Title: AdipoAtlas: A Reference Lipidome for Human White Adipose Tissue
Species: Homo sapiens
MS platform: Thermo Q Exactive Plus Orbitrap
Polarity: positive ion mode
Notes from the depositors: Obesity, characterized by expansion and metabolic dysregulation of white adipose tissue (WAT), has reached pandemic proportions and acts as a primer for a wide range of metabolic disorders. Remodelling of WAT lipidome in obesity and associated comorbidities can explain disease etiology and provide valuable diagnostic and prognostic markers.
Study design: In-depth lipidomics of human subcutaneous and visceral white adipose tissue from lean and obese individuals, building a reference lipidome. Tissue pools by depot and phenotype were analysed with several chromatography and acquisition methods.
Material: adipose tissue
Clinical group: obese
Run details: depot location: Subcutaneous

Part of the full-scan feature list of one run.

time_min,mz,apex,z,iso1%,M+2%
39.82,141.000,8.6e6,-,-,-
39.83,144.982,1.9e7,-,-,-
39.83,103.956,4.8e6,-,-,-
39.83,105.954,2.3e6,-,-,-
39.86,159.011,1.9e6,-,-,-
39.87,214.084,2.5e6,-,-,-
39.89,158.027,2.8e7,-,-,-
39.90,159.011,2.0e6,-,-,-
39.91,145.017,2.4e6,-,-,-
39.92,103.956,4.9e6,-,-,-
39.93,146.980,9.1e6,-,-,-
39.93,149.023,3.4e6,-,-,-
39.93,105.954,2.4e6,-,-,-
39.95,158.027,2.9e7,1,6,-
39.95,226.951,4.3e6,-,-,-
39.96,103.956,4.7e6,-,-,-
39.97,177.055,2.1e6,-,-,-
40.00,146.980,8.7e6,-,-,-
40.00,100.076,4.6e6,-,-,-
40.01,149.023,3.3e6,-,-,-
40.03,144.982,2.0e7,-,-,-
40.03,103.956,5.0e6,-,-,-
40.03,214.095,2.1e6,-,-,-
40.04,214.085,2.6e6,-,-,-
40.04,159.011,2.6e6,-,-,-
40.08,149.023,3.5e6,-,-,-
40.08,145.017,2.3e6,-,-,-
40.09,406.329,3.3e6,-,-,-
40.10,103.956,5.0e6,-,-,-
40.10,158.027,2.8e7,-,-,-
40.11,141.000,8.1e6,-,-,-
40.14,144.982,1.9e7,-,-,-
40.20,141.000,8.5e6,-,-,-
40.20,100.076,4.6e6,-,-,-
40.20,214.084,2.6e6,-,-,-
40.21,158.027,2.8e7,-,-,-
40.22,146.980,9.1e6,-,-,-
40.23,103.956,4.9e6,-,-,-
40.23,159.011,2.4e6,-,-,-
40.24,144.982,2.0e7,-,-,-
40.25,141.000,8.5e6,-,-,-
40.25,149.023,3.5e6,-,-,-
40.25,105.954,2.4e6,-,-,-
40.26,214.095,2.3e6,-,-,-
40.27,159.011,2.4e6,-,-,-
40.28,226.951,4.2e6,-,-,-
40.29,149.023,3.2e6,-,-,-
40.32,149.023,3.4e6,-,-,-
40.33,144.982,2.0e7,-,-,-
40.33,146.980,9.0e6,1,5,-
40.34,158.027,2.9e7,-,-,-
40.35,141.000,8.8e6,-,-,-
40.36,214.095,2.3e6,-,-,-
40.37,226.951,4.1e6,-,-,-
40.37,159.011,2.2e6,-,-,-
40.39,100.076,4.6e6,-,-,-
40.39,214.084,2.6e6,-,-,-
40.39,105.954,2.1e6,-,-,-
40.41,146.980,9.0e6,-,-,-
40.43,103.956,5.0e6,-,-,-
40.44,144.982,2.1e7,-,-,-
40.45,158.027,2.7e7,-,-,-
40.45,177.055,2.1e6,-,-,-
40.48,226.951,4.0e6,-,-,-
40.50,158.027,2.9e7,1,7,5
40.50,149.023,3.3e6,-,-,-
40.51,105.954,2.4e6,-,-,-
40.52,214.095,2.1e6,1,11,-
40.53,146.980,9.2e6,-,-,-
40.55,226.951,4.0e6,-,-,-
40.55,159.011,2.2e6,-,-,-
40.59,144.982,1.9e7,-,-,-
40.59,146.980,8.9e6,1,5,-
40.61,214.084,2.5e6,-,-,-
40.61,214.094,2.1e6,-,-,-
40.61,149.023,3.2e6,-,-,-
40.64,226.951,4.0e6,-,-,-
40.65,146.980,9.4e6,1,5,-
40.72,158.027,2.9e7,-,-,-
40.72,141.000,8.3e6,-,-,-
40.72,214.084,2.5e6,-,-,-
40.73,105.954,2.6e6,-,-,-
40.74,226.951,4.2e6,-,-,-
40.74,214.095,2.1e6,-,-,-
40.75,146.980,9.3e6,-,-,-
40.79,149.023,3.3e6,-,-,-
40.80,144.982,2.0e7,-,-,-
40.83,214.084,2.5e6,-,-,-
40.84,159.011,2.5e6,-,-,-
40.85,105.954,2.4e6,-,-,-
40.89,144.982,2.1e7,-,-,-
40.89,146.980,9.3e6,-,-,-
40.90,141.000,8.6e6,-,-,-
40.91,159.011,2.4e6,-,-,-
40.94,144.982,2.1e7,-,-,-
40.94,141.000,8.0e6,-,-,-
40.94,103.956,4.8e6,-,-,-
40.95,100.076,4.5e6,-,-,-
40.95,149.023,3.4e6,-,-,-
40.95,105.954,2.4e6,-,-,-
